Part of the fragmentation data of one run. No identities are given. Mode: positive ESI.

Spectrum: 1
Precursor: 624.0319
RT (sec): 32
Mass & Rel. Int. \\
475.992 & 0.031 \\
477.988 & 0.053 \\
540.005 & 0.114 \\
558.015 & 0.040 \\
622.029 & 1.000 \\
END

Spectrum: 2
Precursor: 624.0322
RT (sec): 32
Mass & Rel. Int. \\
393.970 & 0.035 \\
477.989 & 0.054 \\
540.004 & 0.120 \\
558.015 & 0.039 \\
622.029 & 1.000 \\
END

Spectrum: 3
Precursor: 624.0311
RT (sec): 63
Mass & Rel. Int. \\
393.970 & 0.036 \\
455.987 & 0.031 \\
477.987 & 0.047 \\
540.005 & 0.136 \\
558.014 & 0.048 \\
622.029 & 1.000 \\
END

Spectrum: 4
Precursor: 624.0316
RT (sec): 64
Mass & Rel. Int. \\
477.988 & 0.043 \\
540.004 & 0.115 \\
558.015 & 0.034 \\
622.029 & 1.000 \\
END

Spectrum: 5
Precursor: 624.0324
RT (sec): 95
Mass & Rel. Int. \\
475.992 & 0.030 \\
477.989 & 0.046 \\
540.005 & 0.120 \\
558.016 & 0.036 \\
622.029 & 1.000 \\
END

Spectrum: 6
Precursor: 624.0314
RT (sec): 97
Mass & Rel. Int. \\
393.969 & 0.031 \\
475.992 & 0.031 \\
477.987 & 0.045 \\
540.005 & 0.120 \\
558.015 & 0.049 \\
622.029 & 1.000 \\
END

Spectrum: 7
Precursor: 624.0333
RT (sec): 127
Mass & Rel. Int. \\
477.988 & 0.050 \\
540.005 & 0.130 \\
558.014 & 0.040 \\
622.029 & 1.000 \\
624.033 & 0.031 \\
END

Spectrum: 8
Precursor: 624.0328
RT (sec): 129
Mass & Rel. Int. \\
477.988 & 0.043 \\
540.005 & 0.112 \\
558.014 & 0.037 \\
622.029 & 1.000 \\
END

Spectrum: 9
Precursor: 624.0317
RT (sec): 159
Mass & Rel. Int. \\
477.987 & 0.048 \\
540.004 & 0.136 \\
558.015 & 0.046 \\
622.029 & 1.000 \\
END

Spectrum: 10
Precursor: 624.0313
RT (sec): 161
Mass & Rel. Int. \\
393.969 & 0.034 \\
455.985 & 0.031 \\
475.992 & 0.035 \\
477.987 & 0.060 \\
540.005 & 0.145 \\
558.016 & 0.039 \\
622.029 & 1.000 \\
END

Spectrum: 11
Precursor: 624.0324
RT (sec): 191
Mass & Rel. Int. \\
393.970 & 0.032 \\
477.988 & 0.059 \\
540.004 & 0.122 \\
558.014 & 0.048 \\
622.029 & 1.000 \\
END

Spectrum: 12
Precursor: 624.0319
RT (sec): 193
Mass & Rel. Int. \\
393.969 & 0.038 \\
477.988 & 0.053 \\
540.004 & 0.134 \\
558.016 & 0.044 \\
622.029 & 1.000 \\
END

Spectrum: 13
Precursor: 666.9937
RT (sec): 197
Mass & Rel. Int. \\
415.978 & 0.030 \\
427.526 & 0.038 \\
475.998 & 0.031 \\
477.985 & 0.053 \\
540.004 & 0.125 \\
602.019 & 0.037 \\
622.025 & 1.000 \\
623.028 & 0.145 \\
624.032 & 0.052 \\
END

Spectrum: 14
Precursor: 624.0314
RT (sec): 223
Mass & Rel. Int. \\
393.970 & 0.036 \\
455.986 & 0.031 \\
477.987 & 0.054 \\
540.005 & 0.124 \\
558.015 & 0.045 \\
622.029 & 1.000 \\
END

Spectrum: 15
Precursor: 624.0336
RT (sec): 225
Mass & Rel. Int. \\
393.969 & 0.037 \\
475.993 & 0.031 \\
477.988 & 0.050 \\
540.004 & 0.120 \\
558.015 & 0.039 \\
622.029 & 1.000 \\
END

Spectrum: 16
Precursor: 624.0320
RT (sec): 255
Mass & Rel. Int. \\
475.991 & 0.030 \\
477.988 & 0.048 \\
540.005 & 0.116 \\
558.015 & 0.042 \\
622.029 & 1.000 \\
END

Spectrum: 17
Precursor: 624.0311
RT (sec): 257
Mass & Rel. Int. \\
393.970 & 0.037 \\
455.985 & 0.033 \\
477.988 & 0.049 \\
540.005 & 0.124 \\
558.013 & 0.043 \\
622.029 & 1.000 \\
END

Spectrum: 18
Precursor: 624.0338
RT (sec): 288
Mass & Rel. Int. \\
475.992 & 0.030 \\
477.988 & 0.058 \\
540.005 & 0.123 \\
558.017 & 0.036 \\
622.030 & 1.000 \\
END

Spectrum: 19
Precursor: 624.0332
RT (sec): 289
Mass & Rel. Int. \\
393.970 & 0.032 \\
477.990 & 0.041 \\
540.005 & 0.126 \\
558.015 & 0.043 \\
622.029 & 1.000 \\
END

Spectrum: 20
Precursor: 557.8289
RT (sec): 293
Mass & Rel. Int. \\
102.066 & 0.657 \\
144.077 & 0.735 \\
176.893 & 0.667 \\
177.136 & 0.853 \\
188.108 & 0.726 \\
199.106 & 0.667 \\
221.103 & 0.706 \\
221.134 & 1.000 \\
375.204 & 0.696 \\
540.020 & 0.716 \\
END

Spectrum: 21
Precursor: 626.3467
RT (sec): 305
Mass & Rel. Int. \\
331.952 & 0.049 \\
413.979 & 0.045 \\
475.991 & 0.045 \\
476.994 & 0.070 \\
478.987 & 0.053 \\
541.006 & 0.162 \\
542.006 & 0.079 \\
559.015 & 0.043 \\
623.030 & 1.000 \\
624.030 & 0.428 \\
END

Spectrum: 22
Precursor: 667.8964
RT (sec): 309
Mass & Rel. Int. \\
133.085 & 0.069 \\
166.088 & 0.069 \\
188.103 & 0.045 \\
381.172 & 0.045 \\
475.998 & 0.068 \\
477.987 & 0.052 \\
540.000 & 0.159 \\
622.028 & 1.000 \\
623.031 & 0.209 \\
624.033 & 0.079 \\
END

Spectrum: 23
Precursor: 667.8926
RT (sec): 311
Mass & Rel. Int. \\
122.065 & 0.042 \\
233.931 & 0.041 \\
350.952 & 0.041 \\
475.994 & 0.055 \\
477.986 & 0.046 \\
540.003 & 0.117 \\
558.004 & 0.050 \\
622.029 & 1.000 \\
623.030 & 0.205 \\
624.026 & 0.049 \\
END

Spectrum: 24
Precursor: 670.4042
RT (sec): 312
Mass & Rel. Int. \\
102.065 & 0.094 \\
129.101 & 0.118 \\
159.076 & 0.095 \\
303.010 & 0.081 \\
397.190 & 0.082 \\
477.990 & 0.081 \\
540.002 & 0.110 \\
622.026 & 1.000 \\
623.030 & 0.226 \\
630.267 & 0.091 \\
END

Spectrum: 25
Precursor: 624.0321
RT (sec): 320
Mass & Rel. Int. \\
393.969 & 0.037 \\
477.989 & 0.058 \\
540.005 & 0.122 \\
558.015 & 0.047 \\
622.029 & 1.000 \\
END

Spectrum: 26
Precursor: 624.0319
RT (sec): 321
Mass & Rel. Int. \\
393.969 & 0.034 \\
455.986 & 0.031 \\
475.993 & 0.031 \\
477.987 & 0.044 \\
540.004 & 0.125 \\
558.016 & 0.041 \\
622.029 & 1.000 \\
END

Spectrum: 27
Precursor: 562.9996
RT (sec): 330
Mass & Rel. Int. \\
102.067 & 1.000 \\
130.056 & 0.278 \\
131.070 & 0.400 \\
133.086 & 0.925 \\
155.118 & 0.271 \\
177.112 & 0.443 \\
221.141 & 0.311 \\
232.141 & 0.296 \\
250.929 & 0.246 \\
473.530 & 0.250 \\
END

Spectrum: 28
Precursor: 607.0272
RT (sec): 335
Mass & Rel. Int. \\
102.069 & 0.504 \\
124.083 & 0.547 \\
133.085 & 1.000 \\
143.062 & 0.309 \\
144.078 & 0.418 \\
164.105 & 0.285 \\
177.110 & 0.426 \\
219.051 & 0.285 \\
339.211 & 0.398 \\
373.984 & 0.281 \\
END

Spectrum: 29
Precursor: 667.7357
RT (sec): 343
Mass & Rel. Int. \\
133.085 & 0.127 \\
134.095 & 0.038 \\
155.099 & 0.038 \\
177.108 & 0.056 \\
455.991 & 0.041 \\
477.989 & 0.109 \\
540.007 & 0.042 \\
558.012 & 0.063 \\
622.028 & 1.000 \\
623.030 & 0.246 \\
END

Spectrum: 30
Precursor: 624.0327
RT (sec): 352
Mass & Rel. Int. \\
393.970 & 0.033 \\
475.992 & 0.036 \\
477.988 & 0.059 \\
540.005 & 0.144 \\
558.015 & 0.049 \\
622.029 & 1.000 \\
END

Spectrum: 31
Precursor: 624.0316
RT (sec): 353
Mass & Rel. Int. \\
393.970 & 0.031 \\
477.988 & 0.059 \\
540.006 & 0.129 \\
558.014 & 0.047 \\
622.029 & 1.000 \\
END

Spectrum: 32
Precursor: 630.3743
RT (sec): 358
Mass & Rel. Int. \\
102.068 & 0.808 \\
131.070 & 0.290 \\
133.084 & 1.000 \\
144.076 & 0.316 \\
146.093 & 0.579 \\
166.088 & 0.647 \\
175.095 & 0.290 \\
177.112 & 0.913 \\
199.132 & 0.710 \\
221.139 & 0.700 \\
END

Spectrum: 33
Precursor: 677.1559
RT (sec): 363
Mass & Rel. Int. \\
102.068 & 0.872 \\
124.081 & 0.846 \\
131.070 & 0.345 \\
133.085 & 0.867 \\
134.088 & 0.196 \\
146.095 & 0.391 \\
155.097 & 0.420 \\
175.099 & 0.280 \\
177.111 & 1.000 \\
199.131 & 0.250 \\
END

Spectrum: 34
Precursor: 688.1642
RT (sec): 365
Mass & Rel. Int. \\
102.067 & 0.512 \\
124.081 & 0.413 \\
131.071 & 0.228 \\
133.086 & 1.000 \\
144.074 & 0.354 \\
146.096 & 0.402 \\
155.100 & 0.379 \\
168.106 & 0.266 \\
177.114 & 0.396 \\
221.139 & 0.256 \\
END

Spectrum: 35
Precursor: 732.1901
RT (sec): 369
Mass & Rel. Int. \\
102.068 & 0.566 \\
124.081 & 0.649 \\
131.068 & 0.223 \\
133.085 & 1.000 \\
146.093 & 0.737 \\
155.097 & 0.387 \\
175.099 & 0.202 \\
177.112 & 0.698 \\
199.125 & 0.191 \\
221.135 & 0.222 \\
END

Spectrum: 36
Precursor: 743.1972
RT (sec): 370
Mass & Rel. Int. \\
102.067 & 0.279 \\
120.080 & 0.163 \\
124.081 & 0.327 \\
129.101 & 0.149 \\
133.086 & 0.907 \\
146.094 & 0.431 \\
155.097 & 0.319 \\
159.091 & 0.277 \\
177.110 & 1.000 \\
221.135 & 0.159 \\
END

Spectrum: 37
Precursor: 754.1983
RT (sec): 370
Mass & Rel. Int. \\
102.067 & 0.416 \\
120.079 & 0.117 \\
124.081 & 0.391 \\
133.086 & 1.000 \\
146.093 & 0.390 \\
155.097 & 0.275 \\
166.089 & 0.137 \\
177.111 & 0.526 \\
199.119 & 0.124 \\
221.139 & 0.135 \\
END

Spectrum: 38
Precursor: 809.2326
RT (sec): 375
Mass & Rel. Int. \\
102.068 & 0.653 \\
124.080 & 1.000 \\
131.070 & 0.396 \\
133.085 & 0.920 \\
146.093 & 0.827 \\
155.098 & 0.495 \\
168.106 & 0.257 \\
175.098 & 0.303 \\
177.112 & 0.752 \\
178.115 & 0.256 \\
END

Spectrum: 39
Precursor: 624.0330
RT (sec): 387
Mass & Rel. Int. \\
393.971 & 0.036 \\
475.992 & 0.030 \\
477.989 & 0.055 \\
540.005 & 0.124 \\
558.014 & 0.060 \\
622.029 & 1.000 \\
END

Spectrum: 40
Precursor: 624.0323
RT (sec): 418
Mass & Rel. Int. \\
393.969 & 0.035 \\
455.986 & 0.032 \\
475.992 & 0.033 \\
477.988 & 0.048 \\
540.004 & 0.119 \\
558.015 & 0.048 \\
622.029 & 1.000 \\
END

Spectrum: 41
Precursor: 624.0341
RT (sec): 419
Mass & Rel. Int. \\
393.971 & 0.033 \\
477.988 & 0.047 \\
540.005 & 0.120 \\
558.015 & 0.036 \\
622.029 & 1.000 \\
END

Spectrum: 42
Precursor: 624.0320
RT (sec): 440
Mass & Rel. Int. \\
393.970 & 0.035 \\
475.992 & 0.036 \\
477.988 & 0.062 \\
540.005 & 0.137 \\
558.016 & 0.056 \\
622.029 & 1.000 \\
END

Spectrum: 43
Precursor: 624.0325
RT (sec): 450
Mass & Rel. Int. \\
393.969 & 0.031 \\
477.987 & 0.040 \\
540.005 & 0.120 \\
558.014 & 0.044 \\
622.029 & 1.000 \\
END

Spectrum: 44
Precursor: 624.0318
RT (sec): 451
Mass & Rel. Int. \\
393.970 & 0.035 \\
455.985 & 0.036 \\
475.994 & 0.032 \\
477.987 & 0.048 \\
540.005 & 0.125 \\
558.015 & 0.050 \\
622.029 & 1.000 \\
END

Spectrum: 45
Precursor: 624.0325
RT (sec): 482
Mass & Rel. Int. \\
477.989 & 0.046 \\
540.004 & 0.127 \\
558.016 & 0.045 \\
622.029 & 1.000 \\
END

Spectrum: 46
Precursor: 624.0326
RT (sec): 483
Mass & Rel. Int. \\
393.970 & 0.036 \\
477.988 & 0.059 \\
540.006 & 0.128 \\
558.015 & 0.050 \\
622.029 & 1.000 \\
END

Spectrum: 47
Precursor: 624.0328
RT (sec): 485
Mass & Rel. Int. \\
393.970 & 0.031 \\
475.991 & 0.030 \\
477.988 & 0.053 \\
540.005 & 0.132 \\
558.015 & 0.040 \\
622.029 & 1.000 \\
END

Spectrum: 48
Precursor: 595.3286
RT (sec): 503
Mass & Rel. Int. \\
301.176 & 0.149 \\
317.142 & 0.461 \\
335.152 & 1.000 \\
336.154 & 0.167 \\
341.065 & 0.133 \\
353.163 & 0.433 \\
353.223 & 0.136 \\
354.167 & 0.234 \\
539.266 & 0.226 \\
595.332 & 0.395 \\
END

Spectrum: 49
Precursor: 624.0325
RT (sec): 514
Mass & Rel. Int. \\
393.970 & 0.038 \\
413.976 & 0.031 \\
455.986 & 0.031 \\
475.994 & 0.041 \\
477.989 & 0.054 \\
540.005 & 0.130 \\
558.015 & 0.051 \\
622.029 & 1.000 \\
END

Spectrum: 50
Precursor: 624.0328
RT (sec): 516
Mass & Rel. Int. \\
393.971 & 0.037 \\
455.987 & 0.034 \\
475.992 & 0.033 \\
477.989 & 0.054 \\
540.006 & 0.147 \\
558.016 & 0.055 \\
622.029 & 1.000 \\
624.030 & 0.031 \\
END

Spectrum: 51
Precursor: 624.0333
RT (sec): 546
Mass & Rel. Int. \\
455.986 & 0.033 \\
477.989 & 0.051 \\
540.005 & 0.157 \\
558.015 & 0.042 \\
622.029 & 1.000 \\
END

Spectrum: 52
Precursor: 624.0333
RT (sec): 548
Mass & Rel. Int. \\
393.969 & 0.033 \\
475.993 & 0.035 \\
477.989 & 0.047 \\
540.005 & 0.131 \\
558.015 & 0.043 \\
622.029 & 1.000 \\
END

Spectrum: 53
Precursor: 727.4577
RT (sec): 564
Mass & Rel. Int. \\
115.079 & 0.114 \\
151.097 & 0.114 \\
343.194 & 0.110 \\
424.229 & 0.122 \\
431.119 & 0.120 \\
432.155 & 0.103 \\
435.173 & 0.117 \\
525.062 & 0.108 \\
632.360 & 0.124 \\
727.460 & 1.000 \\
END

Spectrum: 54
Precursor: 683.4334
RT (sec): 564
Mass & Rel. Int. \\
110.079 & 0.105 \\
166.087 & 0.109 \\
271.145 & 0.103 \\
335.122 & 0.396 \\
337.225 & 0.162 \\
369.107 & 0.154 \\
465.991 & 0.109 \\
622.028 & 0.173 \\
650.346 & 0.112 \\
683.428 & 1.000 \\
END

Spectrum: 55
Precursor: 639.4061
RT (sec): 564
Mass & Rel. Int. \\
205.088 & 0.078 \\
309.925 & 0.096 \\
335.119 & 0.179 \\
359.241 & 0.078 \\
429.268 & 0.078 \\
463.082 & 0.080 \\
526.895 & 0.098 \\
574.724 & 0.082 \\
636.426 & 0.083 \\
639.407 & 1.000 \\
END

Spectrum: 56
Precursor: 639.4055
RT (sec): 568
Mass & Rel. Int. \\
255.150 & 0.060 \\
261.040 & 0.063 \\
268.892 & 0.063 \\
279.052 & 0.060 \\
297.063 & 0.064 \\
301.136 & 0.101 \\
331.892 & 0.058 \\
335.121 & 0.073 \\
469.563 & 0.063 \\
639.403 & 1.000 \\
END

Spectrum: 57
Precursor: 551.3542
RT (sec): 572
Mass & Rel. Int. \\
123.157 & 0.092 \\
261.052 & 0.077 \\
272.145 & 0.078 \\
275.171 & 0.096 \\
297.063 & 0.092 \\
301.144 & 0.105 \\
302.142 & 0.099 \\
392.285 & 0.083 \\
454.219 & 0.106 \\
551.352 & 1.000 \\
END

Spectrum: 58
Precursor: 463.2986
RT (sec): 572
Mass & Rel. Int. \\
101.020 & 0.106 \\
127.032 & 0.109 \\
156.070 & 0.126 \\
185.112 & 0.123 \\
216.914 & 0.124 \\
319.168 & 0.112 \\
337.164 & 0.112 \\
378.186 & 0.101 \\
411.213 & 0.109 \\
463.302 & 1.000 \\
END

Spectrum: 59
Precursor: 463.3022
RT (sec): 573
Mass & Rel. Int. \\
111.043 & 0.076 \\
185.112 & 0.087 \\
186.118 & 0.075 \\
194.013 & 0.068 \\
220.088 & 0.084 \\
223.127 & 0.075 \\
304.146 & 0.075 \\
331.150 & 0.069 \\
345.243 & 0.074 \\
463.301 & 1.000 \\
END

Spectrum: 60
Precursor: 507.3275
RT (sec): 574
Mass & Rel. Int. \\
131.990 & 0.070 \\
136.084 & 0.073 \\
140.085 & 0.073 \\
219.060 & 0.075 \\
229.125 & 0.084 \\
282.004 & 0.068 \\
328.043 & 0.069 \\
357.221 & 0.070 \\
374.092 & 0.072 \\
507.328 & 1.000 \\
END

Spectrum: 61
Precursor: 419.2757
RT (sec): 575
Mass & Rel. Int. \\
145.028 & 0.077 \\
146.985 & 0.081 \\
155.063 & 0.087 \\
180.873 & 0.076 \\
313.201 & 0.095 \\
322.036 & 0.087 \\
331.213 & 0.125 \\
339.217 & 0.146 \\
355.187 & 0.142 \\
419.277 & 1.000 \\
END

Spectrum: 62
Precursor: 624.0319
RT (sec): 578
Mass & Rel. Int. \\
393.970 & 0.037 \\
455.986 & 0.033 \\
475.994 & 0.034 \\
477.988 & 0.055 \\
540.005 & 0.135 \\
558.016 & 0.059 \\
622.029 & 1.000 \\
END

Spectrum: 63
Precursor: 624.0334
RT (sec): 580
Mass & Rel. Int. \\
455.987 & 0.035 \\
475.992 & 0.037 \\
477.988 & 0.049 \\
540.005 & 0.132 \\
558.015 & 0.049 \\
622.029 & 1.000 \\
END

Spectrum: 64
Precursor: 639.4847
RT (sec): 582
Mass & Rel. Int. \\
321.210 & 0.256 \\
339.220 & 0.918 \\
340.221 & 0.162 \\
343.223 & 0.132 \\
355.211 & 0.078 \\
357.231 & 1.000 \\
358.231 & 0.180 \\
375.241 & 0.226 \\
376.249 & 0.098 \\
639.486 & 0.235 \\
END

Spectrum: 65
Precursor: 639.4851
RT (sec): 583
Mass & Rel. Int. \\
321.207 & 0.233 \\
337.202 & 0.181 \\
339.218 & 1.000 \\
340.222 & 0.495 \\
343.218 & 0.139 \\
355.216 & 0.270 \\
357.230 & 0.973 \\
358.234 & 0.423 \\
375.241 & 0.185 \\
639.490 & 0.158 \\
END

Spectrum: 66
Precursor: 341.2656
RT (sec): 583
Mass & Rel. Int. \\
122.107 & 0.118 \\
159.119 & 0.115 \\
222.094 & 0.129 \\
227.099 & 0.115 \\
282.191 & 0.133 \\
321.215 & 0.230 \\
331.216 & 0.120 \\
336.955 & 0.131 \\
339.219 & 0.535 \\
341.265 & 1.000 \\
END

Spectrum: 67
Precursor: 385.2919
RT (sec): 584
Mass & Rel. Int. \\
145.098 & 0.117 \\
179.004 & 0.126 \\
188.013 & 0.123 \\
311.357 & 0.124 \\
321.205 & 0.143 \\
323.111 & 0.130 \\
325.079 & 0.145 \\
339.220 & 0.254 \\
341.113 & 0.138 \\
385.292 & 1.000 \\
END

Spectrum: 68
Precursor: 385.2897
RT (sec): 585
Mass & Rel. Int. \\
128.012 & 0.120 \\
145.129 & 0.120 \\
153.002 & 0.131 \\
157.988 & 0.117 \\
221.233 & 0.129 \\
242.032 & 0.126 \\
293.181 & 0.119 \\
339.219 & 0.218 \\
357.228 & 0.190 \\
385.290 & 1.000 \\
END

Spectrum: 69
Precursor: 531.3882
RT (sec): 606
Mass & Rel. Int. \\
120.987 & 0.120 \\
229.104 & 0.117 \\
290.926 & 0.135 \\
328.151 & 0.120 \\
363.909 & 0.144 \\
396.137 & 0.137 \\
453.143 & 0.138 \\
453.177 & 0.129 \\
485.364 & 0.118 \\
531.384 & 1.000 \\
END

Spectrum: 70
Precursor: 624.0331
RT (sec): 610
Mass & Rel. Int. \\
393.969 & 0.033 \\
455.986 & 0.034 \\
475.992 & 0.048 \\
477.988 & 0.061 \\
540.005 & 0.155 \\
558.015 & 0.064 \\
622.029 & 1.000 \\
END

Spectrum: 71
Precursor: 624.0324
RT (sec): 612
Mass & Rel. Int. \\
393.968 & 0.038 \\
455.986 & 0.031 \\
475.992 & 0.032 \\
477.989 & 0.051 \\
540.005 & 0.141 \\
558.016 & 0.045 \\
622.029 & 1.000 \\
END

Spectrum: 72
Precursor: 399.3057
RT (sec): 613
Mass & Rel. Int. \\
98.962 & 0.123 \\
110.981 & 0.113 \\
115.964 & 0.528 \\
117.960 & 0.135 \\
149.986 & 0.105 \\
203.016 & 0.155 \\
331.950 & 0.224 \\
333.942 & 0.194 \\
337.991 & 0.142 \\
399.308 & 1.000 \\
END

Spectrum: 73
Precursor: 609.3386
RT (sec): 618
Mass & Rel. Int. \\
136.077 & 0.091 \\
178.125 & 0.059 \\
285.292 & 0.064 \\
285.916 & 0.059 \\
311.263 & 0.065 \\
342.900 & 0.062 \\
402.465 & 0.066 \\
576.064 & 0.064 \\
607.324 & 0.140 \\
609.339 & 1.000 \\
END

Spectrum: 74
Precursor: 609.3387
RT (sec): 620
Mass & Rel. Int. \\
239.012 & 0.141 \\
270.864 & 0.101 \\
285.167 & 0.118 \\
291.096 & 0.099 \\
303.180 & 0.197 \\
358.221 & 0.118 \\
362.875 & 0.126 \\
393.101 & 0.106 \\
607.319 & 0.137 \\
609.339 & 1.000 \\
END

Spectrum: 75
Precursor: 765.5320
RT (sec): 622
Mass & Rel. Int. \\
211.142 & 0.125 \\
267.163 & 0.336 \\
285.169 & 0.592 \\
286.175 & 0.125 \\
303.182 & 0.666 \\
304.190 & 0.140 \\
343.217 & 0.128 \\
495.366 & 0.126 \\
573.281 & 0.118 \\
765.529 & 1.000 \\
END

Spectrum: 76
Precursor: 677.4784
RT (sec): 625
Mass & Rel. Int. \\
167.005 & 0.061 \\
203.112 & 0.052 \\
321.158 & 0.060 \\
327.221 & 0.052 \\
360.191 & 0.055 \\
364.216 & 0.051 \\
453.660 & 0.052 \\
635.052 & 0.060 \\
650.432 & 0.068 \\
677.476 & 1.000 \\
END

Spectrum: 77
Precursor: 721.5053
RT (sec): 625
Mass & Rel. Int. \\
177.110 & 0.098 \\
296.150 & 0.090 \\
301.203 & 0.090 \\
303.181 & 0.088 \\
329.888 & 0.088 \\
338.178 & 0.095 \\
440.253 & 0.094 \\
464.974 & 0.093 \\
515.956 & 0.090 \\
721.504 & 1.000 \\
END

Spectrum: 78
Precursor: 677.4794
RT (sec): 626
Mass & Rel. Int. \\
118.086 & 0.073 \\
119.084 & 0.076 \\
120.086 & 0.070 \\
316.718 & 0.066 \\
326.945 & 0.077 \\
423.316 & 0.073 \\
455.062 & 0.070 \\
486.104 & 0.081 \\
515.775 & 0.070 \\
677.481 & 1.000 \\
END

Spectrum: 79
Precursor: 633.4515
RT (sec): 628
Mass & Rel. Int. \\
158.989 & 0.056 \\
191.174 & 0.056 \\
301.140 & 0.065 \\
335.169 & 0.059 \\
369.134 & 0.058 \\
382.178 & 0.063 \\
591.664 & 0.079 \\
596.979 & 0.056 \\
630.861 & 0.070 \\
633.454 & 1.000 \\
END

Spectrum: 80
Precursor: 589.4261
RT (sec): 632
Mass & Rel. Int. \\
162.999 & 0.116 \\
185.083 & 0.116 \\
298.161 & 0.119 \\
304.930 & 0.104 \\
331.189 & 0.106 \\
357.168 & 0.116 \\
365.940 & 0.114 \\
392.971 & 0.113 \\
436.999 & 0.106 \\
589.425 & 1.000 \\
END

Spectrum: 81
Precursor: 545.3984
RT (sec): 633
Mass & Rel. Int. \\
104.868 & 0.121 \\
147.012 & 0.096 \\
256.877 & 0.104 \\
261.183 & 0.107 \\
273.222 & 0.154 \\
283.257 & 0.136 \\
293.045 & 0.096 \\
344.857 & 0.101 \\
349.973 & 0.110 \\
545.402 & 1.000 \\
END

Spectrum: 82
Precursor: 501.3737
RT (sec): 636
Mass & Rel. Int. \\
140.999 & 0.083 \\
152.080 & 0.079 \\
170.045 & 0.086 \\
202.872 & 0.079 \\
253.097 & 0.086 \\
291.058 & 0.117 \\
301.132 & 0.088 \\
313.201 & 0.082 \\
371.061 & 0.093 \\
501.376 & 1.000 \\
END

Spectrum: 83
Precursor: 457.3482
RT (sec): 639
Mass & Rel. Int. \\
126.971 & 0.095 \\
135.114 & 0.077 \\
158.994 & 0.076 \\
245.166 & 0.077 \\
282.041 & 0.072 \\
286.983 & 0.082 \\
334.115 & 0.082 \\
339.218 & 0.167 \\
409.108 & 0.076 \\
457.350 & 1.000 \\
END

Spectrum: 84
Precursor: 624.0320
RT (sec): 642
Mass & Rel. Int. \\
393.970 & 0.032 \\
477.988 & 0.067 \\
540.005 & 0.138 \\
558.016 & 0.045 \\
622.029 & 1.000 \\
END

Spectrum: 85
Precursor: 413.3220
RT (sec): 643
Mass & Rel. Int. \\
98.974 & 0.102 \\
111.042 & 0.078 \\
134.992 & 0.085 \\
259.087 & 0.068 \\
321.209 & 0.080 \\
331.227 & 0.070 \\
337.214 & 0.069 \\
339.218 & 0.086 \\
357.220 & 0.073 \\
413.322 & 1.000 \\
END

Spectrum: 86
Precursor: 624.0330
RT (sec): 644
Mass & Rel. Int. \\
477.987 & 0.042 \\
540.005 & 0.130 \\
558.015 & 0.042 \\
622.029 & 1.000 \\
END

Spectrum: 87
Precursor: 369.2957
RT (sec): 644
Mass & Rel. Int. \\
171.000 & 0.166 \\
173.010 & 0.162 \\
175.990 & 0.144 \\
200.858 & 0.166 \\
227.096 & 0.130 \\
229.920 & 0.148 \\
242.794 & 0.133 \\
321.212 & 0.211 \\
339.219 & 0.148 \\
369.296 & 1.000 \\
END

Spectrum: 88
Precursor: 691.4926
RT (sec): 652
Mass & Rel. Int. \\
47.025 & 0.059 \\
222.803 & 0.060 \\
256.088 & 0.076 \\
258.895 & 0.061 \\
351.280 & 0.065 \\
414.849 & 0.060 \\
530.785 & 0.061 \\
595.112 & 0.063 \\
602.071 & 0.105 \\
691.495 & 1.000 \\
END

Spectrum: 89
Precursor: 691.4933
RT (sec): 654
Mass & Rel. Int. \\
125.037 & 0.093 \\
166.089 & 0.094 \\
301.911 & 0.089 \\
312.119 & 0.100 \\
330.911 & 0.093 \\
518.786 & 0.087 \\
647.237 & 0.102 \\
649.983 & 0.094 \\
660.994 & 0.101 \\
691.495 & 1.000 \\
END

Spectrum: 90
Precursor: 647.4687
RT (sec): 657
Mass & Rel. Int. \\
195.091 & 0.075 \\
208.080 & 0.050 \\
274.089 & 0.048 \\
341.212 & 0.050 \\
352.018 & 0.053 \\
361.789 & 0.055 \\
376.750 & 0.054 \\
402.923 & 0.054 \\
430.991 & 0.055 \\
647.468 & 1.000 \\
END

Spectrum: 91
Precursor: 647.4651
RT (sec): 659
Mass & Rel. Int. \\
119.092 & 0.127 \\
151.992 & 0.121 \\
201.047 & 0.113 \\
224.885 & 0.119 \\
262.290 & 0.123 \\
283.920 & 0.127 \\
399.785 & 0.125 \\
426.279 & 0.115 \\
644.021 & 0.166 \\
647.473 & 1.000 \\
END

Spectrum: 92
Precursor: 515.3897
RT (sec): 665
Mass & Rel. Int. \\
126.906 & 0.038 \\
137.076 & 0.035 \\
139.106 & 0.034 \\
210.960 & 0.037 \\
265.056 & 0.036 \\
330.253 & 0.040 \\
392.845 & 0.037 \\
397.246 & 0.036 \\
468.715 & 0.037 \\
515.390 & 1.000 \\
END

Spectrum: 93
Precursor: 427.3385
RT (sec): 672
Mass & Rel. Int. \\
101.058 & 0.068 \\
175.027 & 0.069 \\
201.995 & 0.064 \\
213.889 & 0.064 \\
217.034 & 0.063 \\
233.906 & 0.102 \\
248.082 & 0.063 \\
265.901 & 0.072 \\
316.853 & 0.083 \\
427.338 & 1.000 \\
END

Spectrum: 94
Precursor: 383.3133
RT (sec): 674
Mass & Rel. Int. \\
118.967 & 0.145 \\
122.120 & 0.169 \\
158.981 & 0.143 \\
189.009 & 0.150 \\
199.107 & 0.150 \\
292.773 & 0.194 \\
295.198 & 0.145 \\
313.201 & 0.303 \\
324.329 & 0.179 \\
383.312 & 1.000 \\
END

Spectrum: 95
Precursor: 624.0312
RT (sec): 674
Mass & Rel. Int. \\
393.970 & 0.039 \\
455.987 & 0.038 \\
475.993 & 0.047 \\
477.988 & 0.073 \\
540.006 & 0.127 \\
558.014 & 0.058 \\
622.029 & 1.000 \\
END

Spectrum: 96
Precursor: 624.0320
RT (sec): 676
Mass & Rel. Int. \\
475.992 & 0.034 \\
477.989 & 0.047 \\
540.005 & 0.140 \\
558.013 & 0.041 \\
622.029 & 1.000 \\
END

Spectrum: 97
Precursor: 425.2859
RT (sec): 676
Mass & Rel. Int. \\
110.973 & 0.062 \\
271.166 & 0.076 \\
272.169 & 0.060 \\
295.195 & 0.080 \\
313.202 & 0.059 \\
331.209 & 0.089 \\
381.240 & 0.059 \\
382.241 & 0.066 \\
415.857 & 0.056 \\
425.284 & 1.000 \\
END

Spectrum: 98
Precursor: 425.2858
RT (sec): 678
Mass & Rel. Int. \\
129.056 & 0.099 \\
171.015 & 0.105 \\
295.192 & 0.209 \\
295.230 & 0.125 \\
313.205 & 0.270 \\
331.215 & 0.339 \\
332.217 & 0.106 \\
335.215 & 0.146 \\
381.250 & 0.121 \\
425.285 & 1.000 \\
END

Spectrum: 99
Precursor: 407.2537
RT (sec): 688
Mass & Rel. Int. \\
113.960 & 0.096 \\
114.957 & 0.096 \\
159.041 & 0.121 \\
240.027 & 0.091 \\
253.148 & 0.093 \\
271.109 & 0.102 \\
282.956 & 0.105 \\
325.183 & 0.099 \\
342.186 & 0.093 \\
407.255 & 1.000 \\
END

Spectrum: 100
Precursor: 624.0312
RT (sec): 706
Mass & Rel. Int. \\
475.992 & 0.036 \\
477.989 & 0.053 \\
540.005 & 0.126 \\
558.016 & 0.041 \\
622.029 & 1.000 \\
END

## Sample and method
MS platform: maXis
This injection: run type: blank; method: aqueous extract, maXis
Study: Human dataset
Keywords: Human, Gastrointestinal tract
